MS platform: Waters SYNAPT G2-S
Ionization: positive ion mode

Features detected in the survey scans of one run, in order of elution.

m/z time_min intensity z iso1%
286.311 0.75 1.9e2 - -
689.197 0.78 2.5e2 - -
658.394 0.78 1.7e2 - -
571.595 0.80 3.5e2 - -
166.087 0.80 2.5e2 - -
389.093 0.80 2.0e2 - -
785.229 0.81 4.8e2 1 60
230.139 0.81 3.2e2 - -
453.207 0.81 2.5e2 - -
327.378 0.84 2.8e2 - -
659.473 0.84 2.2e2 - -
332.981 0.84 1.9e2 - -
142.034 0.86 3.8e2 - -
333.050 0.86 2.7e2 - -
133.085 0.86 2.4e2 - -
542.557 0.86 2.3e2 - -
488.502 0.86 2.1e2 - -
804.247 0.86 2.0e2 - -
171.148 0.88 4.6e2 - -
423.201 0.88 3.2e2 - -
280.095 0.88 2.5e2 - -
207.031 0.88 2.4e2 - -
802.252 0.89 4.6e2 - -
262.980 0.89 4.3e2 - -
332.308 0.89 2.4e2 - -
168.112 0.89 2.1e2 - -
401.214 0.91 5.3e2 - -
356.065 0.91 2.7e2 - -
430.436 0.93 2.6e2 - -
144.101 0.93 2.2e2 - -
240.985 0.93 1.8e2 - -
333.010 0.93 1.7e2 - -
217.104 0.95 4.6e2 - -
233.078 0.95 2.9e2 - -
376.359 0.95 2.8e2 - -
332.353 0.95 2.8e2 - -
305.154 0.96 4.3e2 - -
261.129 0.96 3.6e2 - -
277.103 0.96 3.6e2 - -
615.399 0.96 3.1e2 - -
